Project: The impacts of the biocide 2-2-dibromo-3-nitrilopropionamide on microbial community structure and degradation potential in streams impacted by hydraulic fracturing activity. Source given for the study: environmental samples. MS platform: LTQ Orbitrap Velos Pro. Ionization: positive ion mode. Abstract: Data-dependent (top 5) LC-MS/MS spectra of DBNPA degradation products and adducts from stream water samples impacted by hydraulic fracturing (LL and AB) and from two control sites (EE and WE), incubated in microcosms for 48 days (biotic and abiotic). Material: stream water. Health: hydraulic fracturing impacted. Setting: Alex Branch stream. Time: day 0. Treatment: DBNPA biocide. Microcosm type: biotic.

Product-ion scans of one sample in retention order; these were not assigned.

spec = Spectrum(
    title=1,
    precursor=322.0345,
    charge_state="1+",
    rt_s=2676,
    ms2=[(304.0239, 100), (322.0345, 34), (303.0402, 11)]
)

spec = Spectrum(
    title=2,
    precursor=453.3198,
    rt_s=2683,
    ms2=[(435.3341, 100), (336.2289, 15), (209.1654, 14), (436.3377, 11), (226.1919, 8), (210.1494, 5), (417.3238, 4), (343.3076, 2)]
)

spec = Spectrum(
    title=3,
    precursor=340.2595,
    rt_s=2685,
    ms2=[(276.7278, 100), (331.2541, 70), (210.1489, 26), (227.1754, 19), (330.2465, 12), (322.0346, 8), (330.7480, 8), (228.1594, 6), (322.2490, 5), (277.2297, 5)]
)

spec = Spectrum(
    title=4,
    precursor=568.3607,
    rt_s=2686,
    ms2=[(368.0764, 100), (350.0660, 53), (505.1032, 41), (545.8326, 40), (550.1611, 27), (201.1023, 25), (523.1135, 21), (546.3343, 11), (475.1136, 5)]
)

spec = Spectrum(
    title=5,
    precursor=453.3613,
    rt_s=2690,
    ms2=[(435.3330, 100), (209.1649, 11), (336.2282, 11), (226.1914, 5), (417.3227, 3), (210.1489, 3)]
)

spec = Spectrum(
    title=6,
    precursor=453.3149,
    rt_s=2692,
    ms2=[(435.3338, 100), (336.2288, 12), (209.1653, 12), (226.1918, 6), (210.1493, 4), (417.3235, 3)]
)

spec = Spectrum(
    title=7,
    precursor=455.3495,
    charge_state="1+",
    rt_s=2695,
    ms2=[(455.3493, 100), (436.3363, 84), (209.1649, 23), (337.2316, 21), (210.1682, 21), (437.3392, 8), (336.2284, 7), (418.3258, 7), (226.1914, 7), (227.1949, 7)]
)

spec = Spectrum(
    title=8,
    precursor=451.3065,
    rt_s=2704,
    ms2=[(429.2789, 100), (433.3174, 66), (324.2646, 8), (207.1492, 8), (424.0450, 7), (428.7769, 6), (432.3052, 5), (336.2272, 5), (354.2390, 5), (209.1648, 4)]
)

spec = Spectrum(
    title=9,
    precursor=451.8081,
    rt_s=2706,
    ms2=[(428.7773, 100), (433.3174, 41), (354.2387, 27), (324.2646, 4), (429.2794, 4), (207.1491, 3), (336.2289, 3), (337.2115, 2), (424.0460, 2)]
)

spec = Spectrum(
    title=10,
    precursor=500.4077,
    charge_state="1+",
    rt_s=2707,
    ms2=[(482.3045, 100), (455.1618, 51), (464.2948, 21), (377.1136, 19), (338.2159, 17), (383.2365, 15), (283.1442, 13), (482.1057, 12), (303.2000, 10), (456.3265, 10)]
)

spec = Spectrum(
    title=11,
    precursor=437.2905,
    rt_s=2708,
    ms2=[(337.2314, 100), (418.3254, 59), (336.2282, 35), (226.1914, 30), (227.1949, 28), (209.1649, 17), (210.1682, 15), (210.1489, 11), (211.1522, 9), (327.2837, 4)]
)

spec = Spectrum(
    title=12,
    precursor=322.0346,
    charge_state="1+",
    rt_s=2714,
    ms2=[(304.0240, 100), (322.0346, 31), (303.0403, 15)]
)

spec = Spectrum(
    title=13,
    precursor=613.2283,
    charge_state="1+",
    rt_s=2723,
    ms2=[(590.3601, 100), (589.8585, 27), (505.1031, 18), (567.8306, 5), (595.4064, 4), (567.3281, 3), (590.8594, 3), (413.0804, 2)]
)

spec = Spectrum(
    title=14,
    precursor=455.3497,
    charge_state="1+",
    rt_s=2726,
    ms2=[(455.3493, 100), (436.3363, 81), (209.1649, 22), (337.2316, 21), (210.1682, 21), (437.3393, 8), (336.2283, 8), (226.1914, 7), (227.1949, 7), (418.3258, 7)]
)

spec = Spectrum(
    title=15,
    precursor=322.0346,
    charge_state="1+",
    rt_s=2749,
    ms2=[(304.0240, 100), (322.0345, 31), (303.0402, 13)]
)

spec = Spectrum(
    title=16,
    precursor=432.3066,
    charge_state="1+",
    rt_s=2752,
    ms2=[(414.0798, 100), (320.9192, 24), (322.9163, 19), (387.0904, 19), (332.1968, 17), (333.2005, 14), (423.3148, 8), (120.0235, 7), (387.1952, 6), (321.9219, 6)]
)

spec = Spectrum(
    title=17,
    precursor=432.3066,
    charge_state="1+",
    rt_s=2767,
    ms2=[(320.9192, 100), (322.9163, 71), (415.0822, 49), (336.2278, 28), (209.1650, 20), (415.3074, 19), (210.9502, 16), (334.2122, 15), (120.0235, 13), (415.2101, 10)]
)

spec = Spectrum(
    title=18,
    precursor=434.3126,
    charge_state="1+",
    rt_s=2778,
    ms2=[(336.2281, 100), (417.3224, 69), (226.1914, 45), (209.1649, 40), (326.2802, 24), (210.1489, 21), (325.2959, 11), (166.1591, 6), (335.2441, 6), (324.2645, 5)]
)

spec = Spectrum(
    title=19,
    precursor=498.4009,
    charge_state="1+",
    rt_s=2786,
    ms2=[(481.3032, 100), (481.1049, 57), (454.3485, 46), (480.9880, 27), (481.3414, 21), (382.2338, 15), (455.3253, 15), (337.2133, 15), (159.0918, 15), (482.2899, 15)]
)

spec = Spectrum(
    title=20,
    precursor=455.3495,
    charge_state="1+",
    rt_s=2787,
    ms2=[(455.3494, 100), (436.3363, 84), (209.1649, 23), (210.1682, 22), (337.2317, 22), (437.3394, 8), (336.2284, 8), (226.1914, 7), (418.3259, 7), (227.1949, 7)]
)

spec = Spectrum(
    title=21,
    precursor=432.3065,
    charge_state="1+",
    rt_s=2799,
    ms2=[(320.9192, 100), (322.9158, 81), (415.0822, 51), (336.2280, 48), (415.3076, 22), (334.2130, 18), (210.9501, 14), (209.1641, 13), (318.9225, 12), (208.9533, 11)]
)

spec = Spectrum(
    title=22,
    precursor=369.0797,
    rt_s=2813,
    ms2=[(337.2119, 100), (351.0691, 24), (350.0659, 24), (210.1489, 16), (242.1752, 7), (228.1594, 6), (227.1755, 5)]
)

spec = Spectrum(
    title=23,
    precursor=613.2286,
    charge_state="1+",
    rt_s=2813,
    ms2=[(590.3600, 100), (589.8590, 30), (505.1028, 19), (590.8627, 11), (595.3964, 7), (567.8256, 6), (413.0781, 5), (369.2401, 3), (568.1698, 3), (594.4390, 3)]
)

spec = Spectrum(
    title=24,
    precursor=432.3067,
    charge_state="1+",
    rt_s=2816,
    ms2=[(414.0801, 100), (320.9193, 23), (387.0903, 23), (322.9160, 13), (387.1956, 9), (387.2449, 7), (120.0245, 7), (200.0928, 6), (369.0719, 6), (147.0357, 6)]
)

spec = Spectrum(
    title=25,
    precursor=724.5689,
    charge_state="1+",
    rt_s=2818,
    ms2=[(679.4115, 100), (524.1169, 17), (615.3572, 16), (650.9006, 13), (356.9352, 9), (506.1083, 8), (678.4973, 8), (707.4122, 7), (353.2177, 6), (706.4581, 6)]
)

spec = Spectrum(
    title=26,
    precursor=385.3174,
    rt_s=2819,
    ms2=[(353.2071, 100), (368.0764, 97), (367.2227, 67), (334.7273, 28), (226.1440, 25), (240.1595, 24), (357.0592, 17), (367.0916, 14), (335.1963, 12), (208.1332, 9)]
)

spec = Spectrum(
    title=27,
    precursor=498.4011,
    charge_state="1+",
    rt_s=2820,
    ms2=[(481.3040, 100), (337.2139, 24), (382.2355, 23), (463.2932, 20), (454.3492, 12), (455.3245, 12), (355.2237, 10), (354.2411, 9), (454.2924, 8), (445.2839, 7)]
)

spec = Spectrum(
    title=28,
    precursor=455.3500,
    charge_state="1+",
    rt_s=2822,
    ms2=[(455.3493, 100), (436.3362, 86), (337.2315, 22), (209.1649, 21), (210.1681, 21), (336.2282, 8), (226.1914, 7), (418.3257, 7), (227.1948, 6), (210.1488, 5)]
)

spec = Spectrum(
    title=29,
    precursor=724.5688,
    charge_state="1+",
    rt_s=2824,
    ms2=[(707.4726, 100), (681.4958, 19), (608.4048, 13), (689.4626, 11), (715.0710, 11), (453.3337, 10), (311.7156, 8), (680.4227, 8), (358.9343, 8), (337.2113, 7)]
)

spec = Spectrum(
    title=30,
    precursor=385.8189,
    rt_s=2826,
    ms2=[(368.0763, 100), (350.0663, 10), (377.7433, 10), (341.2166, 7), (353.2075, 6), (285.1021, 5), (280.1235, 5), (175.9748, 5), (195.2440, 5), (287.2964, 5)]
)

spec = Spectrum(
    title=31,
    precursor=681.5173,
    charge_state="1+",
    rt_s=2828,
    ms2=[(681.5191, 100), (436.3375, 13), (662.5061, 12), (435.3341, 7), (336.2291, 4), (337.2325, 3), (453.3646, 3), (209.1654, 2), (663.5094, 2), (326.2809, 2)]
)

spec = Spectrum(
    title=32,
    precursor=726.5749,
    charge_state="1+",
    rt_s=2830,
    ms2=[(708.4723, 100), (682.4937, 24), (690.4632, 20), (358.9337, 10), (609.4051, 7), (715.0612, 6), (389.1295, 5), (323.9895, 4), (305.2917, 4), (459.0122, 4)]
)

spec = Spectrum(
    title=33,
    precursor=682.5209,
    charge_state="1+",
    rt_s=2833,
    ms2=[(682.5215, 100), (663.5091, 16), (436.3375, 9), (437.3402, 9), (435.3341, 3), (337.2324, 3), (336.2288, 2), (209.1653, 2), (645.4981, 2), (454.3680, 2)]
)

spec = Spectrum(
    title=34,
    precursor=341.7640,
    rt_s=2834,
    ms2=[(277.7308, 100), (277.2295, 100), (332.2571, 60), (331.7556, 38), (210.1488, 37), (211.1521, 24), (276.7278, 21), (227.1754, 19), (228.1786, 15), (278.2325, 12)]
)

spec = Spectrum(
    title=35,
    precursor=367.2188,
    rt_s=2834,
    ms2=[(358.2137, 100), (358.7153, 38), (349.2086, 13), (245.1299, 12), (209.1649, 9), (357.2168, 6), (349.7103, 6), (236.1246, 4), (357.7102, 4)]
)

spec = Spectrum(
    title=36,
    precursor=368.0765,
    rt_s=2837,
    ms2=[(358.2136, 100), (350.0660, 52), (358.7152, 43), (359.2148, 20), (245.1298, 11), (349.2086, 11), (209.1649, 9), (349.7101, 5), (236.1245, 4), (350.2107, 2)]
)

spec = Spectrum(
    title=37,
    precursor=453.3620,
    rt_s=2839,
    ms2=[(435.3354, 100), (209.1661, 14), (336.2300, 13), (226.1927, 7), (210.1501, 3), (417.3249, 3), (343.3087, 2)]
)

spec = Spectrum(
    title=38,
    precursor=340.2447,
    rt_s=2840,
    ms2=[(276.7291, 100), (331.2557, 67), (210.1500, 27), (227.1766, 18), (277.2310, 8), (228.1606, 6), (331.7573, 5), (267.7240, 4)]
)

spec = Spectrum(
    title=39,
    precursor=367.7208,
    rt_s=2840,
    ms2=[(358.2136, 100), (350.0660, 52), (358.7151, 39), (359.2146, 20), (349.2086, 11), (245.1298, 10), (209.1649, 9), (349.7098, 6), (236.1245, 4), (357.7182, 3)]
)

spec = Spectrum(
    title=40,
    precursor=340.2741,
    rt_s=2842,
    ms2=[(276.7292, 100), (331.2559, 64), (210.1501, 25), (227.1767, 17), (277.2310, 10), (331.7574, 6), (228.1606, 5), (267.7239, 3)]
)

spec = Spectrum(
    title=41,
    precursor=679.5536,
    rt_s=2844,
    ms2=[(661.5020, 100), (662.5056, 19), (435.3337, 18), (452.3603, 9), (336.2286, 8), (643.4916, 7), (562.3969, 6), (436.3175, 5), (326.2805, 5), (453.3441, 4)]
)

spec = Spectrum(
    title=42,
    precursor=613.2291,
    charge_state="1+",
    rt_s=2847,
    ms2=[(590.3607, 100), (505.1032, 37), (589.8579, 31), (595.4061, 29), (352.2384, 23), (590.8617, 17), (201.1020, 11), (568.1734, 10), (337.2106, 7), (453.3445, 6)]
)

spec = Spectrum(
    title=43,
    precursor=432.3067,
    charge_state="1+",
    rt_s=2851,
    ms2=[(414.0800, 100), (387.0902, 13), (352.2386, 12), (320.9194, 11), (322.9157, 8), (423.8065, 8), (387.1942, 6), (415.2540, 4), (423.3496, 3), (409.7131, 3)]
)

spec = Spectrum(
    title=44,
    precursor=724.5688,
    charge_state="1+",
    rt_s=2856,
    ms2=[(707.4732, 100), (681.4948, 26), (680.4167, 23), (689.4626, 23), (642.0014, 7), (210.1495, 6), (553.8031, 6), (544.6337, 6), (239.0896, 6), (565.4036, 6)]
)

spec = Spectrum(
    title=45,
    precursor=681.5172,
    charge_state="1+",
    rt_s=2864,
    ms2=[(681.5188, 100), (436.3372, 30), (662.5061, 26), (435.3340, 17), (663.5093, 11), (336.2289, 6), (337.2323, 5), (209.1654, 5), (437.3404, 5), (453.3647, 4)]
)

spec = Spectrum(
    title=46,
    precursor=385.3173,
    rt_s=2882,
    ms2=[(368.0764, 100), (353.2067, 96), (367.2225, 87), (226.1439, 34), (240.1597, 33), (335.1965, 18), (367.0938, 15), (376.2177, 12), (334.7268, 11), (367.0635, 9)]
)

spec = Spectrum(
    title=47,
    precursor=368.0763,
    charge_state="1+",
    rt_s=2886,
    ms2=[(350.0660, 100), (351.0693, 57), (359.2148, 41), (359.7161, 13), (360.2117, 3), (340.8918, 3), (350.2104, 2)]
)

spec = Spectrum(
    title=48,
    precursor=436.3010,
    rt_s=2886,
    ms2=[(336.2285, 100), (226.1916, 49), (417.3231, 37), (209.1652, 30), (210.1492, 20), (337.2320, 10), (335.2448, 8), (228.1596, 6), (418.3261, 5), (309.2540, 4)]
)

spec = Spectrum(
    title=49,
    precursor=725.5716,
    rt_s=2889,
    ms2=[(707.4689, 100), (689.4596, 20), (681.4908, 18), (680.4160, 16), (358.9322, 8), (337.2121, 7), (608.4014, 7), (594.3875, 5), (663.4823, 5), (671.4501, 4)]
)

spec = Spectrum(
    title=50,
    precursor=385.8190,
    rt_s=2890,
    ms2=[(368.0764, 100), (350.0660, 11), (353.2070, 11), (341.2170, 6), (367.2223, 4), (357.0586, 4), (369.0800, 3), (367.0923, 2), (240.1603, 2)]
)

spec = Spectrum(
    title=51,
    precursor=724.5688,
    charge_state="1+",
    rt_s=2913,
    ms2=[(679.4109, 100), (524.1172, 31), (701.4280, 20), (706.4941, 15), (650.8999, 15), (678.4988, 11), (715.4268, 10), (523.1105, 9), (635.3876, 7), (283.0105, 6)]
)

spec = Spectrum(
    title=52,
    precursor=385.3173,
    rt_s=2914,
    ms2=[(368.0764, 100), (353.2071, 33), (367.2226, 21), (334.7272, 11), (367.0924, 10), (226.1436, 8), (175.0025, 7), (234.1785, 7), (202.0495, 6), (350.0670, 6)]
)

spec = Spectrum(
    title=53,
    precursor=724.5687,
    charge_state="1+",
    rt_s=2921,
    ms2=[(707.4647, 100), (707.5056, 48), (680.4139, 41), (689.4557, 21), (681.4878, 20), (525.1221, 11), (337.2121, 10), (524.1198, 10), (581.3913, 8), (669.4519, 8)]
)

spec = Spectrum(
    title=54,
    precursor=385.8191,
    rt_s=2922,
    ms2=[(368.0765, 100), (350.0659, 13), (353.2071, 10), (367.2224, 7), (341.2172, 6), (334.7277, 3), (226.1436, 3)]
)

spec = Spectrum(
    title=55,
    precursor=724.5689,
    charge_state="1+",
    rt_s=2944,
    ms2=[(679.4116, 100), (701.4297, 100), (701.9305, 54), (706.4556, 31), (524.1166, 30), (650.9050, 13), (700.9308, 9), (678.4958, 9), (523.1108, 9), (651.4004, 9)]
)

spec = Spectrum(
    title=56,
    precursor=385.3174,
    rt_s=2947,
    ms2=[(368.0764, 100), (353.2069, 37), (375.7588, 17), (367.0933, 15), (367.2227, 14), (334.7274, 12), (226.1438, 9), (357.0593, 8), (175.0024, 7), (240.1597, 6)]
)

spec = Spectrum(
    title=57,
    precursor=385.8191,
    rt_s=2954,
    ms2=[(368.0765, 100), (350.0659, 11), (353.2074, 9), (367.2229, 6), (341.2177, 5), (367.0919, 4), (175.0027, 2)]
)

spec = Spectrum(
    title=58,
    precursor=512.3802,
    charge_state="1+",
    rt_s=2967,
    ms2=[(489.7802, 100), (495.0826, 44), (468.1198, 21), (502.7756, 17), (490.2834, 15), (494.1001, 14), (475.7823, 13), (480.7767, 12), (503.2762, 11), (467.3234, 9)]
)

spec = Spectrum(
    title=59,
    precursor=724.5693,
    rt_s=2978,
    ms2=[(679.4103, 100), (524.1167, 39), (701.4268, 14), (523.1126, 12), (506.1059, 10), (701.9277, 10), (706.4569, 7), (651.9086, 6), (651.3992, 6), (650.8993, 6)]
)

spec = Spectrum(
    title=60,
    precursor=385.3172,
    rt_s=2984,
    ms2=[(368.0765, 100), (353.2072, 33), (175.0027, 33), (367.0917, 21), (367.2225, 18), (375.2937, 12), (210.0789, 11), (357.0585, 10), (350.0659, 9), (334.7273, 8)]
)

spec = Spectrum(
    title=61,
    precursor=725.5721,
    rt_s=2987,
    ms2=[(707.4677, 100), (680.4124, 54), (689.4595, 23), (681.4911, 15), (525.1204, 12), (608.3995, 12), (453.3387, 11), (435.3239, 8), (611.4884, 8), (499.3845, 7)]
)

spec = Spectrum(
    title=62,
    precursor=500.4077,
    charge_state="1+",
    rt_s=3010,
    ms2=[(369.2385, 100), (337.2123, 45), (482.3237, 40), (468.3069, 39), (259.2018, 19), (355.2230, 14), (482.0614, 8), (377.1130, 7), (340.2595, 7), (482.1082, 6)]
)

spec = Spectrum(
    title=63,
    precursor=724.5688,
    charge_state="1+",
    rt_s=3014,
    ms2=[(524.1166, 100), (523.1135, 42), (506.1060, 28), (679.4108, 26), (706.2012, 9), (631.1537, 8), (505.1041, 8), (635.3887, 3), (706.4517, 2), (678.5035, 2)]
)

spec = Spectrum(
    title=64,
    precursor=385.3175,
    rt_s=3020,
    ms2=[(368.0764, 100), (353.2068, 42), (175.0026, 29), (367.2223, 19), (367.0917, 18), (334.7272, 18), (357.0589, 10), (210.0788, 10), (350.0656, 9), (226.1436, 8)]
)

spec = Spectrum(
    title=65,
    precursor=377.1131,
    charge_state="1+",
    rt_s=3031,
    ms2=[(349.0818, 100), (377.1131, 71), (331.0712, 18), (321.0506, 12), (303.0396, 2)]
)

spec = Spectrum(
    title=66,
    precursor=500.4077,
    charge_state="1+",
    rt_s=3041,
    ms2=[(482.3008, 100), (377.1130, 74), (482.3282, 60), (337.2121, 34), (482.0605, 30), (464.2957, 28), (369.2378, 18), (355.2242, 18), (383.2366, 18), (338.2161, 16)]
)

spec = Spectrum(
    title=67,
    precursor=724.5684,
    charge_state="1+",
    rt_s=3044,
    ms2=[(524.1173, 100), (679.4104, 82), (523.1132, 43), (506.1064, 28), (650.9009, 15), (505.1033, 13), (706.4553, 9), (706.2033, 8), (678.4982, 5), (631.1519, 5)]
)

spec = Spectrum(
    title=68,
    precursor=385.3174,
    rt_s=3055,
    ms2=[(368.0763, 100), (353.2071, 28), (175.0026, 23), (357.0587, 18), (367.2229, 17), (334.7274, 16), (367.0923, 13), (357.0872, 9), (350.0658, 7), (234.1776, 7)]
)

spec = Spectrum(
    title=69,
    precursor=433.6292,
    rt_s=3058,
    ms2=[(320.9192, 100), (322.9160, 71), (336.2279, 66), (209.1649, 61), (415.0816, 52), (415.3071, 37), (334.2131, 30), (416.3274, 24), (416.2915, 17), (210.1487, 16)]
)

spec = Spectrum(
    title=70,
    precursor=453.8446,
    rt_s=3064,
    ms2=[(435.3331, 100), (336.2283, 12), (209.1649, 11), (226.1914, 6), (210.1490, 3), (417.3228, 3), (453.8453, 2)]
)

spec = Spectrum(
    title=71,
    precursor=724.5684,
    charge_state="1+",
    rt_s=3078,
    ms2=[(524.1170, 100), (679.4109, 67), (523.1133, 37), (506.1063, 25), (505.1039, 12), (706.4517, 8), (706.2056, 7), (650.8989, 6), (678.5020, 4), (631.1556, 4)]
)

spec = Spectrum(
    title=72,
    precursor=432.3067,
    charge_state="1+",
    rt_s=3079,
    ms2=[(414.0800, 100), (387.0905, 15), (387.1951, 11), (320.9189, 9), (322.9160, 7), (369.1486, 5), (387.1756, 4), (332.1971, 4), (333.1999, 2), (415.2538, 2)]
)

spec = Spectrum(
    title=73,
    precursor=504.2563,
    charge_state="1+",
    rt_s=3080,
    ms2=[(441.1885, 100), (459.1990, 37), (459.2798, 8), (275.1489, 7), (325.1411, 6), (423.1780, 4), (381.1674, 3), (293.1594, 3), (367.1517, 3)]
)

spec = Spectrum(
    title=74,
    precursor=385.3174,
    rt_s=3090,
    ms2=[(368.0766, 100), (353.2068, 32), (357.0588, 24), (367.0922, 19), (367.2226, 19), (334.7272, 16), (175.0026, 16), (335.2292, 11), (350.0663, 10), (234.1777, 9)]
)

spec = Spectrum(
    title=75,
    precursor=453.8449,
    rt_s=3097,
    ms2=[(435.3329, 100), (336.2281, 11), (209.1649, 11), (226.1914, 5), (210.1489, 3), (453.8451, 3), (417.3226, 3), (444.3380, 2)]
)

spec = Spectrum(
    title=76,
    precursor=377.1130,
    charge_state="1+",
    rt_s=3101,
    ms2=[(349.0818, 100), (377.1131, 75), (331.0712, 19), (321.0506, 12), (303.0394, 2)]
)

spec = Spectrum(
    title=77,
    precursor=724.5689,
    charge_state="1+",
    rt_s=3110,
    ms2=[(524.1177, 100), (523.1137, 46), (679.4117, 46), (506.1062, 28), (714.9595, 17), (706.2023, 11), (505.1047, 9), (715.4583, 6), (683.4209, 6), (706.4479, 5)]
)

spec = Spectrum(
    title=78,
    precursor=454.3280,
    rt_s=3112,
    ms2=[(435.3332, 100), (436.3367, 43), (209.1650, 33), (336.2282, 22), (226.1915, 10), (210.1489, 7), (417.3226, 5), (337.2315, 3), (326.2804, 3), (210.1682, 2)]
)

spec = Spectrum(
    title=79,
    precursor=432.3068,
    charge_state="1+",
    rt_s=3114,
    ms2=[(414.0799, 100), (387.0903, 21), (369.1483, 20), (387.1951, 18), (320.9190, 16), (322.9157, 12), (387.1741, 6), (333.2003, 5), (267.1220, 4), (386.0860, 4)]
)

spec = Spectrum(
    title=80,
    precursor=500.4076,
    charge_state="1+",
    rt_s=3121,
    ms2=[(377.1150, 100), (482.3053, 16), (482.0642, 12), (482.1093, 9), (283.1456, 8), (455.0902, 7), (383.2400, 6), (358.3101, 6), (369.2176, 6), (369.2374, 5)]
)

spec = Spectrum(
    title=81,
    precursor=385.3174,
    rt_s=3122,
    ms2=[(368.0765, 100), (353.2067, 28), (357.0589, 17), (367.0921, 15), (367.2225, 14), (334.7273, 12), (175.0025, 9), (350.0663, 9), (277.0035, 5), (226.1435, 4)]
)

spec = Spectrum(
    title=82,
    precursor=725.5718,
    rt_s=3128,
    ms2=[(707.4687, 100), (525.1190, 30), (680.4144, 29), (689.4564, 20), (524.1180, 20), (681.4972, 12), (507.1038, 8), (683.1492, 8), (715.1325, 8), (682.1063, 7)]
)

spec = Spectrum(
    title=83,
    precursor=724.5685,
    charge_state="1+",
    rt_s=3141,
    ms2=[(524.1165, 100), (679.4112, 59), (523.1135, 37), (506.1062, 29), (651.4033, 11), (505.1007, 8), (706.2032, 8), (715.9211, 7), (650.9049, 7), (706.4589, 6)]
)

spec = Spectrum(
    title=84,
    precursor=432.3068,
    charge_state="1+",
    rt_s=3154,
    ms2=[(414.0799, 100), (387.0900, 29), (387.1948, 28), (320.9192, 22), (369.1488, 18), (322.9164, 16), (387.1726, 10), (267.1228, 7), (321.9232, 5), (332.1972, 4)]
)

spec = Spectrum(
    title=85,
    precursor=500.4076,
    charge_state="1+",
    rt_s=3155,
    ms2=[(482.3225, 100), (337.2119, 16), (355.2227, 13), (256.1543, 8), (377.1130, 7), (245.1859, 7), (482.0613, 6), (454.3272, 4), (355.2603, 3), (482.1153, 2)]
)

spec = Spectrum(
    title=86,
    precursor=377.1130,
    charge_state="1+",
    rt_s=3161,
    ms2=[(349.0818, 100), (377.1131, 88), (331.0712, 19), (321.0506, 13), (303.0397, 3)]
)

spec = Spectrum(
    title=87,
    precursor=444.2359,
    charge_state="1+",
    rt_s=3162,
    ms2=[(399.1779, 100), (233.1384, 27), (343.1517, 16), (159.1016, 16), (325.1411, 15), (269.1150, 10), (177.0677, 10), (215.1279, 9), (251.1045, 5), (307.1307, 5)]
)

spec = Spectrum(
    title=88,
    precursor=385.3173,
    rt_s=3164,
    ms2=[(368.0765, 100), (353.2069, 25), (357.0587, 18), (367.0916, 18), (367.2226, 13), (175.0027, 9), (350.0654, 8), (334.7271, 6), (226.1439, 4), (375.2923, 4)]
)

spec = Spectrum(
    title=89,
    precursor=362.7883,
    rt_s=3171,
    ms2=[(201.1022, 100), (352.2383, 15), (202.1057, 14), (353.1027, 8), (352.7401, 7), (108.0443, 5), (333.9539, 4), (354.2750, 3), (335.1021, 2), (193.0132, 2)]
)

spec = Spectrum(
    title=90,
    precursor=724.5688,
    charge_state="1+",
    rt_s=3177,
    ms2=[(524.1193, 100), (523.1160, 42), (506.1087, 42), (505.1056, 19), (679.4141, 11), (616.1749, 8), (706.2053, 6), (631.1584, 2)]
)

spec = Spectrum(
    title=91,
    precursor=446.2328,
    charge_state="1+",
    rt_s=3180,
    ms2=[(401.1747, 100), (233.1384, 26), (327.1378, 16), (159.1016, 15), (345.1485, 13), (271.1121, 9), (253.1015, 8), (179.0647, 8), (215.1279, 8), (309.1275, 6)]
)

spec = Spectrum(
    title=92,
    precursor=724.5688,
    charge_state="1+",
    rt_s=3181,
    ms2=[(525.1195, 100), (524.1168, 71), (507.1086, 44), (506.1061, 29), (707.4678, 18), (523.1130, 18), (680.4145, 17), (617.1733, 13), (505.1036, 8), (707.2024, 7)]
)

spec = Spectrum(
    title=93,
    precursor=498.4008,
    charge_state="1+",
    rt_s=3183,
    ms2=[(481.3037, 100), (463.2933, 21), (337.2133, 20), (382.2355, 18), (455.3240, 11), (354.2395, 10), (355.2243, 8), (445.2829, 7), (454.2915, 7), (272.1980, 6)]
)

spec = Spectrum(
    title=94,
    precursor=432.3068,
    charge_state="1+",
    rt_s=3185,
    ms2=[(414.0800, 100), (387.1948, 17), (387.0902, 16), (369.1488, 9), (387.1728, 6), (320.9191, 4), (322.9161, 3), (332.1965, 3), (267.1232, 3), (386.0867, 2)]
)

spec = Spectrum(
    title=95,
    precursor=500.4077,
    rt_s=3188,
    ms2=[(482.3233, 100), (337.2121, 18), (377.1128, 16), (355.2223, 14), (482.0620, 10), (455.0880, 7), (482.1010, 6), (482.2917, 6), (336.2247, 6), (455.2479, 6)]
)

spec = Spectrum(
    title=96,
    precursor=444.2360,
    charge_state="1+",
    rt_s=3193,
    ms2=[(399.1779, 100), (325.1411, 19), (343.1517, 13), (251.1045, 10), (269.1150, 10), (233.1384, 9), (159.1016, 8), (177.0677, 7), (307.1307, 6), (215.1278, 5)]
)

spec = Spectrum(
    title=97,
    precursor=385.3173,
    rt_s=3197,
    ms2=[(368.0765, 100), (353.2071, 23), (367.0922, 17), (367.2222, 12), (357.0591, 12), (334.7273, 10), (175.0028, 9), (350.0657, 9), (240.1595, 5), (226.1440, 5)]
)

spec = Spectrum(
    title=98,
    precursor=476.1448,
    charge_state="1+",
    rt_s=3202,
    ms2=[(431.0876, 100), (368.0763, 50), (459.0804, 40), (441.0715, 37), (458.1098, 32), (458.1314, 32), (413.0748, 18), (384.0497, 14), (215.1269, 13), (459.2788, 10)]
)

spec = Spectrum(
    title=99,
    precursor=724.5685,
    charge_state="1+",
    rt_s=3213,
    ms2=[(524.1191, 100), (523.1158, 45), (506.1086, 24), (505.1052, 12), (679.4142, 9), (706.2047, 6), (701.4365, 3), (616.1732, 3), (701.9382, 3), (715.4546, 2)]
)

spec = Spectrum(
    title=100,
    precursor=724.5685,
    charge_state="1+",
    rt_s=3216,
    ms2=[(525.1200, 100), (524.1172, 67), (707.4703, 27), (507.1093, 19), (523.1142, 19), (680.4130, 14), (506.1065, 13), (574.3798, 12), (681.4893, 9), (689.4631, 5)]
)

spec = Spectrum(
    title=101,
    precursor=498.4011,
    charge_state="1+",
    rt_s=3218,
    ms2=[(481.3041, 100), (481.1054, 54), (391.7446, 41), (337.2131, 30), (480.9868, 26), (382.2346, 26), (454.3495, 24), (482.1085, 18), (463.2929, 17), (355.2282, 17)]
)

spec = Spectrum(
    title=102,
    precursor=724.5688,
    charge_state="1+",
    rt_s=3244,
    ms2=[(524.1165, 100), (523.1132, 42), (506.1061, 25), (679.4105, 20), (505.1030, 11), (616.1702, 10), (706.2033, 5), (706.4549, 2)]
)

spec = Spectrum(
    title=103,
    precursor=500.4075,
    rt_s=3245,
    ms2=[(468.3064, 100), (482.3237, 84), (369.2381, 81), (337.2119, 50), (259.2014, 34), (487.7689, 25), (377.1124, 21), (482.2943, 18), (210.1487, 12), (482.1067, 12)]
)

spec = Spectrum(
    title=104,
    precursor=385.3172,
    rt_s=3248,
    ms2=[(368.0764, 100), (353.2070, 26), (367.0923, 15), (367.2223, 13), (334.7277, 11), (357.0581, 11), (175.0023, 10), (350.0656, 9), (202.0501, 6), (226.1436, 5)]
)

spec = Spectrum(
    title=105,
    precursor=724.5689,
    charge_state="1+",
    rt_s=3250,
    ms2=[(525.1200, 100), (524.1172, 75), (707.4703, 38), (680.4120, 37), (507.1096, 22), (617.1763, 19), (523.1134, 18), (574.3800, 14), (506.1052, 12), (689.4631, 9)]
)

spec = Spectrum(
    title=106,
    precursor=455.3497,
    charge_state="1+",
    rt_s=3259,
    ms2=[(455.3493, 100), (436.3363, 93), (209.1649, 25), (210.1682, 23), (337.2316, 23), (437.3393, 10), (418.3259, 8), (336.2283, 8), (226.1914, 8), (227.1949, 8)]
)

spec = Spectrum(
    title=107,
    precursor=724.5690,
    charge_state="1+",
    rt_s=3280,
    ms2=[(524.1168, 100), (523.1132, 46), (506.1060, 23), (679.4119, 23), (505.1026, 12), (616.1711, 8), (706.2055, 4), (384.1698, 3), (661.1154, 2), (650.9009, 2)]
)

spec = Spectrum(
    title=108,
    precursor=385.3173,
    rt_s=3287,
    ms2=[(368.0764, 100), (353.2070, 19), (202.0499, 13), (367.0923, 11), (334.7278, 10), (367.2227, 10), (350.0653, 9), (175.0029, 7), (357.0585, 5), (240.1590, 4)]
)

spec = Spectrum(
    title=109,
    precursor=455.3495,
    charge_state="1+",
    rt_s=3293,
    ms2=[(455.3493, 100), (436.3362, 96), (209.1649, 23), (337.2316, 21), (210.1682, 21), (437.3392, 9), (336.2283, 8), (418.3258, 8), (226.1914, 7), (227.1949, 7)]
)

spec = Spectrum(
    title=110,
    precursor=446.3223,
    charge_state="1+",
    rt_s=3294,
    ms2=[(401.1747, 100), (233.1385, 11), (345.1482, 11), (327.1378, 9), (159.1017, 6), (271.1125, 6), (400.9724, 6), (430.0879, 5), (179.0648, 5), (347.8487, 5)]
)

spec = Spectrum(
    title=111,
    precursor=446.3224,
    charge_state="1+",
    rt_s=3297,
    ms2=[(429.0715, 100), (402.1787, 49), (429.2856, 37), (431.0846, 17), (429.2225, 16), (255.1705, 12), (273.1811, 11), (238.1911, 9), (272.1134, 9), (435.3423, 8)]
)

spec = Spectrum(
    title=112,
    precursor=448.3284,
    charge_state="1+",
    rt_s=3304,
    ms2=[(205.1336, 100), (403.0927, 85), (430.2272, 78), (385.2335, 60), (329.2071, 53), (431.3021, 50), (343.2224, 47), (336.2277, 40), (430.0745, 39), (256.1732, 33)]
)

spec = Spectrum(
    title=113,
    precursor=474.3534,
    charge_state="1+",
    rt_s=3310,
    ms2=[(429.2692, 100), (399.2491, 74), (429.2222, 61), (442.2555, 37), (259.2012, 29), (382.2341, 19), (400.2443, 14), (401.2590, 13), (315.1913, 11), (367.2238, 8)]
)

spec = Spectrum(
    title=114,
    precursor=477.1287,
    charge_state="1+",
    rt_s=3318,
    ms2=[(384.0502, 100), (459.0975, 90), (460.0839, 32), (442.0750, 18), (368.0764, 15), (450.0609, 6), (458.3731, 4), (459.2911, 4), (449.0772, 4), (405.0876, 4)]
)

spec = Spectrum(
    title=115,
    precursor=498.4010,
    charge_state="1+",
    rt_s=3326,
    ms2=[(481.1295, 100), (454.3467, 14), (481.3024, 14), (391.7428, 11), (406.0825, 9), (480.9845, 8), (392.2457, 5), (337.2130, 4), (410.0265, 3), (368.9690, 3)]
)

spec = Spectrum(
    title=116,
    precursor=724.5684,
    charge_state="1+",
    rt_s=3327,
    ms2=[(524.1164, 100), (523.1132, 45), (616.1706, 44), (679.4108, 37), (506.1066, 24), (505.1030, 12), (706.2049, 5), (650.8981, 4), (401.2588, 3), (715.1562, 3)]
)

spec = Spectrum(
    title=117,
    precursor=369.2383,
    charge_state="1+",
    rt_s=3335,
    ms2=[(338.2157, 100), (337.2122, 25), (352.0719, 13), (360.2119, 9), (211.1522, 4), (360.7131, 4), (243.1788, 4), (210.1489, 4), (228.1592, 3), (242.1752, 3)]
)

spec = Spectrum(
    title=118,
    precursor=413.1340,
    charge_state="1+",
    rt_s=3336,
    ms2=[(395.0664, 100), (396.0511, 32), (386.0663, 20), (175.0027, 7), (341.0921, 6), (396.1271, 5), (323.0812, 5), (385.0821, 4), (342.0761, 4), (304.0241, 3)]
)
